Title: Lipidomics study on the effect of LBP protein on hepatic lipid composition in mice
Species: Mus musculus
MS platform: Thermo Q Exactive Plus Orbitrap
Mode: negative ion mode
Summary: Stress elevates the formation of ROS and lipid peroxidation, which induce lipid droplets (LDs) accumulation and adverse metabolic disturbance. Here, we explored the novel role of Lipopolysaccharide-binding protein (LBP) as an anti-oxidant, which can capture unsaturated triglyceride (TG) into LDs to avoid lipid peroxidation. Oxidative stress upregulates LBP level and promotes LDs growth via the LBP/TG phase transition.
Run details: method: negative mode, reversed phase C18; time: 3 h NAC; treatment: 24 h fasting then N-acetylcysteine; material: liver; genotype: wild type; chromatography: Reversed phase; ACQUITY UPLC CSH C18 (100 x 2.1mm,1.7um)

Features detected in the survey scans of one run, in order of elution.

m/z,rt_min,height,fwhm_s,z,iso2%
733.645,14.34,9.6e5,8,1,20
694.693,14.34,7.9e5,7,1,-
738.661,14.34,3.6e5,8,1,-
694.544,14.34,3.4e5,7,-,-
694.299,14.34,3.1e5,7,-,-
806.622,14.34,3.0e5,11,1,-
793.555,14.34,2.6e5,8,1,-
942.815,14.34,2.5e5,8,1,-
722.631,14.34,2.0e5,7,1,-
732.662,14.34,2.0e5,10,-,-
724.643,14.34,1.8e5,10,-,-
748.647,14.34,1.4e5,10,1,-
914.785,14.34,1.3e5,8,1,-
242.943,14.34,1.2e5,8,-,-
217.014,14.34,1.2e5,394,-,-
745.646,14.34,1.2e5,8,-,-
536.885,14.34,1.0e5,11,-,-
468.896,14.34,8.5e4,29,-,-
202.154,14.34,8.4e4,10,-,-
514.893,14.34,8.1e4,28,-,-
783.526,14.34,7.9e4,14,-,-
283.264,14.34,7.8e4,427,-,-
719.637,14.34,6.9e4,14,-,-
1344.272,14.37,8.2e5,5,1,46
452.923,14.37,4.4e5,11,-,-
730.556,14.37,4.3e5,10,1,26
384.935,14.37,4.0e5,13,-,-
1334.243,14.37,3.9e5,7,1,87
520.910,14.37,3.2e5,21,-,-
736.647,14.37,2.8e5,8,-,-
884.719,14.37,2.5e5,5,1,-
588.898,14.37,2.0e5,24,-,-
789.561,14.37,1.9e5,7,-,-
789.645,14.37,1.2e5,12,-,-
695.969,14.37,1.1e5,5,-,-
707.612,14.37,1.0e5,8,-,-
878.591,14.37,1.0e5,13,-,-
446.906,14.37,1.0e5,10,-,-
510.882,14.37,1.0e5,42,-,-
752.597,14.37,9.9e4,8,-,-
230.020,14.37,8.1e4,31,-,-
238.931,14.37,8.1e4,31,-,-
852.571,14.37,8.1e4,11,-,-
400.909,14.37,8.0e4,13,-,-
241.144,14.37,6.7e4,13,-,-
257.212,14.37,6.2e4,18,-,-
202.939,14.37,6.2e4,27,-,-
728.556,14.39,3.2e5,13,1,-
301.218,14.39,2.0e5,8,-,-
377.273,14.39,9.1e4,18,-,-
442.894,14.39,8.2e4,56,-,-
223.097,14.39,8.1e4,29,-,-
328.904,14.39,7.1e4,10,-,-
221.081,14.39,6.4e4,31,-,-
805.579,14.39,6.4e4,64,-,-
777.545,14.41,1.6e5,15,-,-
756.673,14.43,1.9e5,5,1,-
746.649,14.43,1.0e5,11,-,-
720.653,14.46,1.6e5,7,1,-
1037.781,14.46,1.0e5,7,1,-
1393.918,14.46,8.3e4,17,-,-
698.613,14.48,1.9e5,6,1,-
988.775,14.48,9.0e4,6,1,-
692.657,14.48,8.6e4,6,-,-
985.823,14.53,6.3e4,7,1,-
794.623,14.57,4.1e5,8,1,19
435.894,14.57,1.1e5,20,1,-
306.919,14.57,1.0e5,67,-,-
374.906,14.57,9.6e4,29,-,-
503.882,14.57,7.5e4,17,-,-
876.708,14.60,9.7e4,10,1,18
1419.933,14.62,2.1e5,30,1,-
294.950,14.62,7.7e4,30,-,-
822.630,14.64,3.1e5,6,1,-
776.639,14.64,2.0e5,7,1,-
764.639,14.67,2.0e5,7,1,-
810.629,14.67,1.8e5,7,1,-
713.642,14.69,6.5e5,6,1,11
666.641,14.69,6.4e5,6,1,-
1467.930,14.69,2.9e5,17,1,105
361.163,14.69,9.8e4,15,-,-
1535.919,14.69,9.7e4,16,1,-
735.664,14.69,7.5e4,6,-,-
378.153,14.69,6.1e4,15,1,-
740.678,14.74,2.7e5,7,1,-
730.649,14.74,8.2e4,7,-,-
1032.802,14.76,8.2e4,6,1,-
810.720,14.79,1.6e5,6,1,-
892.741,14.79,1.4e5,6,-,-
776.639,14.81,8.9e5,6,1,13
1517.947,14.81,2.4e5,11,1,53
747.662,14.81,1.8e5,6,1,-
744.572,14.81,1.3e5,6,1,-
662.646,14.81,1.2e5,6,1,-
742.573,14.81,8.7e4,10,-,-
1585.935,14.81,8.0e4,11,1,45
918.718,14.83,9.1e4,9,1,33
1433.951,14.85,8.6e4,10,1,39
985.797,14.88,9.2e4,7,1,-
1011.813,14.90,8.5e4,7,1,-
